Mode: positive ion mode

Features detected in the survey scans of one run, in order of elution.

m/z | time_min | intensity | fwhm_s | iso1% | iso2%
154.998 | 6.38 | 2.5e1 | 8 | - | -
479.131 | 6.38 | 1.1e1 | 5 | - | -
115.969 | 6.39 | 1.8e1 | 4 | - | -
156.981 | 6.39 | 1.6e1 | 5 | - | -
112.963 | 6.39 | 1.5e1 | 13 | - | -
1463.515 | 6.39 | 7.1e0 | 4 | - | -
657.088 | 6.39 | 4.1e0 | 4 | - | -
110.020 | 6.40 | 3.0e1 | 3 | - | -
145.934 | 6.40 | 1.0e1 | 3 | - | -
112.022 | 6.41 | 2.1e1 | 4 | - | -
600.327 | 6.42 | 7.1e0 | 3 | - | -
144.986 | 6.42 | 6.1e0 | 5 | - | -
131.977 | 6.43 | 4.1e0 | 3 | - | -
141.963 | 6.43 | 5.4e1 | 7 | - | -
241.886 | 6.43 | 2.0e1 | 7 | - | -
113.015 | 6.43 | 7.4e0 | 9 | - | -
111.984 | 6.44 | 3.5e1 | 4 | - | -
186.963 | 6.45 | 4.6e1 | 5 | - | -
112.016 | 6.45 | 3.9e1 | 6 | - | -
169.979 | 6.45 | 1.5e1 | 3 | - | -
143.962 | 6.45 | 1.1e1 | 4 | - | -
139.026 | 6.45 | 9.2e0 | 6 | - | -
157.036 | 6.48 | 5.3e0 | 4 | - | -
112.021 | 6.50 | 3.6e1 | 5 | - | -
171.991 | 6.50 | 1.5e1 | 4 | - | -
100.509 | 6.51 | 2.1e1 | 10 | - | -
158.011 | 6.51 | 1.4e1 | 3 | - | -
102.093 | 6.51 | 1.1e1 | 6 | - | -
182.982 | 6.52 | 2.1e1 | 4 | - | -
169.982 | 6.54 | 2.5e1 | 7 | - | -
241.892 | 6.54 | 1.5e1 | 4 | - | -
158.000 | 6.54 | 9.1e0 | 5 | - | -
125.997 | 6.55 | 4.1e0 | 4 | - | -
1462.192 | 6.56 | 9.1e0 | 5 | - | -
236.952 | 6.56 | 8.8e0 | 5 | - | -
110.019 | 6.58 | 2.8e1 | 8 | - | -
117.956 | 6.59 | 1.1e1 | 8 | - | -
241.882 | 6.60 | 1.5e1 | 5 | - | -
114.075 | 6.60 | 1.2e1 | 2 | - | -
165.987 | 6.60 | 7.1e0 | 5 | - | -
186.967 | 6.61 | 5.3e1 | 6 | - | -
112.522 | 6.61 | 8.7e0 | 4 | - | -
127.971 | 6.61 | 4.1e0 | 7 | - | -
154.992 | 6.62 | 2.4e1 | 3 | - | -
117.933 | 6.62 | 9.0e0 | 4 | - | -
111.519 | 6.63 | 1.2e1 | 4 | - | -
131.927 | 6.65 | 3.9e0 | 6 | - | -
130.970 | 6.67 | 8.3e1 | 46 | - | -
111.985 | 6.67 | 3.6e1 | 6 | - | -
110.019 | 6.68 | 2.9e1 | 5 | - | -
145.925 | 6.69 | 7.1e0 | 5 | - | -
128.956 | 6.70 | 8.1e1 | 55 | - | -
154.994 | 6.70 | 2.1e1 | 5 | - | -
141.967 | 6.71 | 6.3e1 | 4 | - | -
112.019 | 6.71 | 4.1e1 | 7 | - | -
113.015 | 6.74 | 7.8e0 | 4 | - | -
172.993 | 6.75 | 7.9e0 | 7 | - | -
163.105 | 6.75 | 4.9e0 | 4 | - | -
186.963 | 6.76 | 5.4e1 | 8 | - | -
115.968 | 6.76 | 2.7e1 | 5 | - | -
117.959 | 6.77 | 1.4e1 | 4 | - | -
176.972 | 6.80 | 5.2e0 | 6 | - | -
112.017 | 6.81 | 4.0e1 | 3 | - | -
111.529 | 6.81 | 9.2e0 | 7 | - | -
200.006 | 6.81 | 7.1e0 | 3 | - | -
115.972 | 6.82 | 2.8e1 | 9 | - | -
112.519 | 6.82 | 7.1e0 | 4 | - | -
139.991 | 6.82 | 2.0e1 | 9 | - | -
159.969 | 6.85 | 1.5e1 | 4 | - | -
145.951 | 6.85 | 1.4e1 | 6 | - | -
203.052 | 6.85 | 3.0e0 | 4 | - | -
145.929 | 6.87 | 1.2e1 | 4 | - | -
169.979 | 6.88 | 2.5e1 | 4 | - | -
112.515 | 6.92 | 8.1e0 | 9 | - | -
1462.471 | 6.92 | 6.6e0 | 3 | - | -
101.068 | 6.93 | 5.0e0 | 6 | - | -
154.960 | 6.93 | 3.0e0 | 5 | - | -
111.983 | 6.93 | 2.7e1 | 5 | - | -
186.960 | 6.94 | 5.5e1 | 4 | - | -
102.092 | 6.94 | 7.1e0 | 5 | - | -
1461.590 | 6.95 | 1.5e1 | 5 | - | -
142.961 | 6.95 | 9.0e0 | 2 | - | -
653.262 | 6.96 | 3.0e0 | 3 | - | -
115.970 | 6.97 | 2.3e1 | 3 | - | -
139.026 | 6.97 | 1.2e1 | 4 | - | -
112.959 | 6.98 | 1.3e1 | 6 | - | -
113.012 | 6.98 | 1.2e1 | 3 | - | -
130.968 | 6.99 | 7.0e1 | 5 | - | -
112.016 | 7.00 | 5.1e1 | 13 | - | -
110.020 | 7.00 | 2.8e1 | 10 | - | -
111.988 | 7.01 | 3.5e1 | 6 | - | -
100.018 | 7.01 | 7.8e0 | 4 | - | -
131.964 | 7.02 | 4.1e0 | 6 | - | -
497.150 | 7.03 | 3.0e1 | 6 | - | -
112.968 | 7.03 | 1.6e1 | 4 | - | -
126.966 | 7.03 | 1.3e1 | 7 | - | -
111.520 | 7.04 | 1.1e1 | 8 | - | -
242.886 | 7.04 | 6.1e0 | 5 | - | -
113.011 | 7.05 | 6.1e0 | 4 | - | -
103.513 | 7.06 | 3.0e0 | 4 | - | -
176.961 | 7.07 | 6.1e0 | 3 | - | -
139.995 | 7.08 | 2.0e1 | 3 | - | -
117.946 | 7.08 | 1.4e1 | 2 | - | -
102.032 | 7.08 | 8.1e0 | 5 | - | -
141.965 | 7.09 | 7.1e1 | 17 | - | -
112.018 | 7.09 | 3.6e1 | 9 | - | -
139.028 | 7.10 | 7.1e0 | 5 | - | -
111.518 | 7.12 | 1.1e1 | 3 | - | -
112.525 | 7.13 | 6.1e0 | 4 | - | -
139.024 | 7.15 | 7.1e0 | 5 | - | -
257.194 | 7.15 | 3.1e1 | 4 | - | -
710.377 | 7.16 | 9.3e1 | 5 | - | -
277.211 | 7.16 | 1.1e1 | 6 | - | -
276.213 | 7.17 | 8.4e1 | 6 | - | -
159.121 | 7.17 | 1.5e1 | 5 | - | -
171.140 | 7.18 | 6.3e0 | 4 | - | -
111.524 | 7.20 | 1.1e1 | 3 | - | -
165.980 | 7.20 | 4.1e0 | 5 | - | -
172.974 | 7.20 | 7.1e0 | 4 | - | -
110.018 | 7.22 | 2.7e1 | 8 | - | -
142.962 | 7.22 | 8.0e0 | 3 | - | -
199.984 | 7.22 | 5.1e0 | 4 | - | -
111.021 | 7.24 | 1.0e2 | 57 | - | -
112.968 | 7.26 | 1.3e1 | 6 | - | -
114.078 | 7.26 | 1.0e1 | 8 | - | -
141.960 | 7.26 | 5.7e1 | 4 | - | -
100.511 | 7.27 | 1.8e1 | 9 | - | -
527.154 | 7.28 | 1.0e2 | 3 | - | -
659.159 | 7.29 | 1.5e1 | 5 | - | -
115.982 | 7.29 | 9.5e0 | 5 | - | -
111.019 | 7.31 | 9.8e1 | 6 | - | -
138.989 | 7.31 | 4.1e0 | 3 | - | -
186.964 | 7.32 | 6.0e1 | 14 | - | -
139.988 | 7.34 | 2.2e1 | 7 | - | -
169.975 | 7.34 | 1.5e1 | 3 | - | -
117.953 | 7.35 | 8.2e0 | 3 | - | -
159.964 | 7.36 | 1.8e1 | 4 | - | -
112.518 | 7.36 | 7.1e0 | 5 | - | -
113.025 | 7.36 | 6.1e0 | 3 | - | -
100.508 | 7.38 | 1.9e1 | 4 | - | -
111.985 | 7.40 | 3.7e1 | 10 | - | -
102.507 | 7.40 | 7.1e0 | 4 | - | -
282.926 | 7.40 | 5.1e0 | 5 | - | -
128.953 | 7.41 | 7.2e1 | 8 | - | -
396.226 | 7.42 | 2.2e1 | 4 | - | -
143.971 | 7.42 | 1.9e1 | 7 | - | -
109.974 | 7.42 | 4.1e0 | 5 | - | -
128.956 | 7.43 | 8.3e1 | 9 | - | -
130.971 | 7.44 | 8.3e1 | 33 | - | -
236.937 | 7.44 | 9.1e0 | 8 | - | -
167.989 | 7.46 | 6.1e0 | 3 | - | -
141.968 | 7.47 | 7.0e1 | 4 | - | -
143.966 | 7.47 | 1.1e1 | 3 | - | -
147.976 | 7.47 | 7.5e0 | 4 | - | -
157.005 | 7.47 | 5.5e0 | 3 | - | -
112.518 | 7.47 | 9.6e0 | 4 | - | -
100.014 | 7.47 | 8.1e0 | 6 | - | -
147.121 | 7.51 | 3.4e1 | 3 | - | -
153.981 | 7.52 | 6.1e0 | 7 | - | -
102.027 | 7.52 | 5.1e0 | 3 | - | -
147.937 | 7.52 | 5.1e0 | 6 | - | -
140.990 | 7.53 | 1.4e1 | 5 | - | -
112.957 | 7.53 | 2.4e1 | 3 | - | -
112.018 | 7.54 | 4.7e1 | 6 | - | -
114.972 | 7.55 | 1.4e1 | 4 | - | -
102.091 | 7.56 | 8.1e0 | 5 | - | -
155.117 | 7.57 | 4.1e0 | 4 | - | -
266.068 | 7.58 | 9.7e1 | 5 | - | -
149.141 | 7.58 | 8.8e1 | 4 | - | -
883.271 | 7.58 | 6.1e0 | 4 | - | -
177.136 | 7.58 | 4.2e1 | 3 | - | -
159.126 | 7.58 | 3.9e1 | 5 | - | -
154.990 | 7.58 | 2.2e1 | 4 | - | -
596.317 | 7.58 | 1.3e1 | 5 | - | -
110.024 | 7.59 | 2.5e1 | 6 | - | -
213.157 | 7.61 | 5.4e1 | 3 | - | -
267.067 | 7.61 | 3.4e1 | 3 | - | -
366.154 | 7.62 | 8.2e1 | 7 | - | -
684.449 | 7.62 | 8.1e0 | 3 | - | -
388.185 | 7.63 | 1.4e1 | 2 | - | -
102.032 | 7.64 | 6.1e0 | 3 | - | -
153.987 | 7.64 | 5.8e0 | 4 | - | -
171.998 | 7.65 | 2.1e1 | 9 | - | -
182.984 | 7.65 | 2.0e1 | 5 | - | -
111.527 | 7.65 | 9.4e0 | 4 | - | -
197.159 | 7.68 | 8.3e1 | 5 | - | -
100.512 | 7.69 | 1.8e1 | 5 | - | -
167.156 | 7.69 | 7.2e0 | 4 | - | -
269.090 | 7.69 | 8.6e1 | 7 | - | -
241.899 | 7.69 | 1.6e1 | 4 | - | -
133.102 | 7.70 | 2.4e1 | 3 | - | -
100.508 | 7.71 | 2.1e1 | 4 | - | -
112.509 | 7.71 | 7.1e0 | 4 | - | -
141.965 | 7.72 | 6.3e1 | 6 | - | -
111.984 | 7.75 | 3.0e1 | 12 | - | -
154.999 | 7.75 | 2.6e1 | 9 | - | -
172.994 | 7.75 | 6.1e0 | 5 | - | -
182.987 | 7.75 | 2.1e1 | 4 | - | -
101.085 | 7.75 | 4.1e0 | 5 | - | -
160.977 | 7.76 | 4.1e0 | 5 | - | -
147.975 | 7.77 | 6.1e0 | 5 | - | -
128.957 | 7.78 | 7.4e1 | 19 | - | -
112.962 | 7.78 | 1.7e1 | 11 | - | -
143.960 | 7.78 | 1.1e1 | 7 | - | -
141.003 | 7.79 | 1.1e1 | 6 | - | -
141.965 | 7.80 | 9.1e1 | 19 | - | -
130.972 | 7.81 | 8.0e1 | 23 | - | -
115.961 | 7.82 | 1.8e1 | 6 | - | -
111.519 | 7.82 | 1.5e1 | 6 | - | -
139.990 | 7.83 | 2.3e1 | 6 | - | -
102.090 | 7.85 | 6.9e0 | 4 | - | -
154.994 | 7.86 | 2.4e1 | 8 | - | -
141.959 | 7.87 | 4.7e1 | 5 | - | -
158.010 | 7.87 | 1.0e1 | 4 | - | -
169.982 | 7.88 | 2.1e1 | 5 | - | -
165.991 | 7.88 | 1.0e1 | 4 | - | -
100.009 | 7.88 | 8.1e0 | 7 | - | -
117.967 | 7.89 | 1.2e1 | 3 | - | -
112.016 | 7.91 | 5.2e1 | 14 | - | -
241.893 | 7.91 | 2.1e1 | 4 | - | -
182.991 | 7.92 | 1.9e1 | 5 | - | -
101.071 | 7.92 | 6.1e0 | 3 | - | -
607.319 | 7.93 | 8.4e1 | 6 | - | -
176.973 | 7.93 | 8.2e0 | 3 | - | -
186.962 | 7.94 | 5.3e1 | 5 | - | -
114.076 | 7.94 | 8.1e0 | 5 | - | -
258.865 | 7.94 | 7.1e0 | 3 | - | -
138.990 | 7.94 | 6.1e0 | 4 | - | -
301.264 | 7.95 | 7.6e1 | 5 | - | -
299.253 | 7.95 | 2.6e1 | 4 | - | -
485.305 | 7.95 | 1.7e1 | 4 | - | -
568.335 | 7.97 | 5.4e1 | 3 | - | -
513.271 | 7.97 | 2.5e1 | 5 | - | -
115.971 | 7.98 | 2.7e1 | 6 | - | -
145.924 | 7.98 | 5.3e0 | 4 | - | -
169.982 | 8.02 | 2.4e1 | 6 | - | -
112.961 | 8.02 | 1.7e1 | 10 | - | -
126.970 | 8.07 | 7.1e0 | 5 | - | -
149.958 | 8.08 | 1.2e1 | 4 | - | -
186.961 | 8.10 | 5.3e1 | 8 | - | -
155.980 | 8.10 | 9.1e0 | 3 | - | -
115.968 | 8.11 | 2.4e1 | 2 | - | -
100.509 | 8.11 | 2.2e1 | 6 | - | -
170.007 | 8.11 | 9.2e0 | 5 | - | -
201.007 | 8.12 | 6.8e0 | 4 | - | -
139.023 | 8.13 | 8.1e0 | 3 | - | -
153.996 | 8.13 | 5.8e0 | 4 | - | -
111.982 | 8.13 | 3.3e1 | 13 | - | -
113.967 | 8.14 | 9.1e1 | 147 | - | -
154.993 | 8.15 | 2.9e1 | 12 | - | -
110.018 | 8.16 | 3.6e1 | 24 | - | -
156.980 | 8.18 | 1.3e1 | 4 | - | -
112.517 | 8.18 | 1.1e1 | 4 | - | -
158.010 | 8.18 | 8.1e0 | 10 | - | -
201.001 | 8.18 | 7.0e0 | 5 | - | -
124.954 | 8.18 | 6.4e0 | 4 | - | -
113.030 | 8.19 | 4.4e0 | 5 | - | -
100.508 | 8.19 | 2.9e1 | 4 | - | -
112.958 | 8.19 | 2.0e1 | 3 | - | -
114.967 | 8.19 | 1.1e1 | 5 | - | -
113.013 | 8.19 | 6.1e0 | 4 | - | -
201.013 | 8.23 | 9.3e0 | 3 | - | -
142.997 | 8.24 | 7.1e0 | 2 | - | -
141.965 | 8.24 | 7.3e1 | 11 | - | -
165.994 | 8.24 | 7.1e0 | 4 | - | -
186.962 | 8.25 | 6.2e1 | 7 | - | -
111.514 | 8.25 | 1.3e1 | 4 | - | -
126.960 | 8.26 | 1.1e1 | 3 | - | -
171.152 | 8.26 | 8.9e0 | 3 | - | -
1461.591 | 8.26 | 8.1e0 | 5 | - | -
100.014 | 8.26 | 7.1e0 | 3 | - | -
153.980 | 8.26 | 4.1e0 | 4 | - | -
139.030 | 8.27 | 8.3e0 | 4 | - | -
110.524 | 8.27 | 6.1e0 | 5 | - | -
176.982 | 8.28 | 9.3e0 | 4 | - | -
113.018 | 8.29 | 9.1e0 | 3 | - | -
182.991 | 8.30 | 2.5e1 | 9 | - | -
111.984 | 8.31 | 3.6e1 | 5 | - | -
111.522 | 8.31 | 1.9e1 | 15 | - | -
102.093 | 8.31 | 9.1e0 | 10 | - | -
110.524 | 8.31 | 6.1e0 | 5 | - | -
159.977 | 8.32 | 1.7e1 | 7 | - | -
187.952 | 8.32 | 5.1e0 | 4 | - | -
112.524 | 8.33 | 9.1e0 | 4 | - | -
138.993 | 8.34 | 5.0e0 | 6 | - | -
170.984 | 8.35 | 6.1e0 | 5 | - | -
100.969 | 8.35 | 2.0e0 | 5 | - | -
139.993 | 8.36 | 3.3e1 | 8 | - | -
112.015 | 8.37 | 5.3e1 | 3 | - | -
115.967 | 8.37 | 2.8e1 | 11 | - | -
125.967 | 8.39 | 6.5e0 | 6 | - | -
130.971 | 8.41 | 8.7e1 | 22 | - | -
141.968 | 8.41 | 7.3e1 | 5 | - | -
171.992 | 8.41 | 1.4e1 | 4 | - | -
100.510 | 8.43 | 2.6e1 | 12 | - | -
186.967 | 8.46 | 6.5e1 | 8 | - | -
260.894 | 8.46 | 6.1e0 | 5 | - | -
101.008 | 8.46 | 6.1e0 | 5 | - | -
102.508 | 8.46 | 5.1e0 | 11 | - | -
101.509 | 8.47 | 4.1e0 | 6 | - | -
110.023 | 8.49 | 3.0e1 | 9 | - | -
112.961 | 8.49 | 2.0e1 | 8 | - | -
171.996 | 8.49 | 1.7e1 | 4 | - | -
169.983 | 8.50 | 2.7e1 | 7 | - | -
112.016 | 8.51 | 5.5e1 | 7 | - | -
154.995 | 8.51 | 1.9e1 | 2 | - | -
140.995 | 8.51 | 1.2e1 | 4 | - | -
111.986 | 8.52 | 3.4e1 | 8 | - | -
153.989 | 8.52 | 1.3e1 | 2 | - | -
199.999 | 8.52 | 1.0e1 | 4 | - | -
111.517 | 8.52 | 1.7e1 | 10 | - | -
114.080 | 8.52 | 1.2e1 | 3 | - | -
165.990 | 8.52 | 1.1e1 | 4 | - | -
114.964 | 8.52 | 9.3e0 | 5 | - | -
126.963 | 8.54 | 1.0e1 | 4 | - | -
184.993 | 8.55 | 1.9e1 | 3 | - | -
100.953 | 8.56 | 2.0e0 | 4 | - | -
236.947 | 8.57 | 8.1e0 | 3 | - | -
137.996 | 8.57 | 7.1e0 | 6 | - | -
128.955 | 8.58 | 8.4e1 | 55 | - | -
113.019 | 8.58 | 8.5e0 | 3 | - | -
102.508 | 8.58 | 5.1e0 | 11 | - | -
122.972 | 8.58 | 3.0e0 | 5 | - | -
130.972 | 8.59 | 7.4e1 | 7 | - | -
141.965 | 8.59 | 6.9e1 | 5 | - | -
159.972 | 8.59 | 2.2e1 | 8 | - | -
114.975 | 8.59 | 1.8e1 | 6 | - | -
213.902 | 8.59 | 4.1e0 | 3 | - | -
127.959 | 8.59 | 3.0e0 | 4 | - | -
100.018 | 8.60 | 7.1e0 | 4 | - | -
102.087 | 8.61 | 6.9e0 | 4 | - | -
174.954 | 8.61 | 3.0e0 | 5 | - | -
126.954 | 8.62 | 6.3e0 | 5 | - | -
110.018 | 8.62 | 3.7e1 | 5 | - | -
154.005 | 8.62 | 4.1e0 | 3 | - | -
186.964 | 8.63 | 5.8e1 | 9 | - | -
146.974 | 8.64 | 4.1e0 | 4 | - | -
158.006 | 8.67 | 1.1e1 | 3 | - | -
182.985 | 8.68 | 1.8e1 | 4 | - | -
111.525 | 8.68 | 1.8e1 | 12 | - | -
100.188 | 8.68 | 2.0e0 | 5 | - | -
100.510 | 8.70 | 2.8e1 | 14 | - | -
163.980 | 8.70 | 3.0e0 | 6 | - | -
100.013 | 8.71 | 9.1e0 | 4 | - | -
130.971 | 8.73 | 8.2e1 | 21 | - | -
165.987 | 8.73 | 6.1e0 | 5 | - | -
204.962 | 8.73 | 4.1e0 | 4 | - | -
137.965 | 8.73 | 5.1e0 | 5 | - | -
128.028 | 8.73 | 3.6e0 | 4 | - | -
114.028 | 8.74 | 2.0e0 | 4 | - | -
102.510 | 8.75 | 5.1e0 | 2 | - | -
221.045 | 8.75 | 4.1e0 | 4 | - | -
184.983 | 8.77 | 2.6e1 | 4 | - | -
115.966 | 8.79 | 2.2e1 | 3 | - | -
121.956 | 8.79 | 4.1e0 | 3 | - | -
114.074 | 8.80 | 9.1e0 | 2 | - | -
350.240 | 8.80 | 5.1e0 | 4 | - | -
370.841 | 8.82 | 5.1e0 | 3 | - | -
137.992 | 8.83 | 5.1e0 | 4 | - | -
110.020 | 8.84 | 3.5e1 | 11 | - | -
124.963 | 8.84 | 4.1e0 | 2 | - | -
149.939 | 8.84 | 7.1e0 | 4 | - | -
131.927 | 8.84 | 3.0e0 | 4 | - | -
154.989 | 8.85 | 3.1e1 | 4 | - | -
184.990 | 8.85 | 2.2e1 | 5 | - | -
111.981 | 8.86 | 2.8e1 | 4 | - | -
112.018 | 8.87 | 5.5e1 | 20 | - | -
126.983 | 8.87 | 5.1e0 | 5 | - | -
204.965 | 8.89 | 9.1e0 | 5 | - | -
176.974 | 8.89 | 8.1e0 | 6 | - | -
260.867 | 8.89 | 4.1e0 | 6 | - | -
236.925 | 8.89 | 4.1e0 | 4 | - | -
111.464 | 8.89 | 3.0e0 | 4 | - | -
186.963 | 8.90 | 6.7e1 | 3 | - | -
139.992 | 8.90 | 3.1e1 | 9 | - | -
241.893 | 8.90 | 2.6e1 | 4 | - | -
139.015 | 8.90 | 4.6e0 | 4 | - | -
277.229 | 8.91 | 3.0e0 | 5 | - | -
112.016 | 8.93 | 8.3e1 | 7 | - | -
159.983 | 8.93 | 1.6e1 | 4 | - | -
111.987 | 8.94 | 2.8e1 | 7 | - | -
170.984 | 8.94 | 5.1e0 | 6 | - | -
109.022 | 8.94 | 4.1e0 | 4 | - | -
119.955 | 8.94 | 3.0e0 | 4 | - | -
111.520 | 8.95 | 1.8e1 | 11 | - | -
126.971 | 8.95 | 8.1e0 | 3 | - | -
141.968 | 8.96 | 7.6e1 | 7 | - | -
128.952 | 8.97 | 7.2e1 | 4 | - | -
114.972 | 8.97 | 1.7e1 | 4 | - | -
578.690 | 8.97 | 2.0e0 | 4 | - | -
117.938 | 8.99 | 7.8e0 | 4 | - | -
182.982 | 9.01 | 2.6e1 | 3 | - | -
113.015 | 9.02 | 1.1e1 | 3 | - | -
153.971 | 9.02 | 8.9e0 | 5 | - | -
126.971 | 9.03 | 7.1e0 | 6 | - | -
249.070 | 9.03 | 6.1e0 | 3 | - | -
101.008 | 9.03 | 6.1e0 | 8 | - | -
1461.658 | 9.03 | 5.1e0 | 6 | - | -
154.998 | 9.04 | 2.7e1 | 9 | - | -
474.261 | 9.04 | 1.7e1 | 4 | - | -
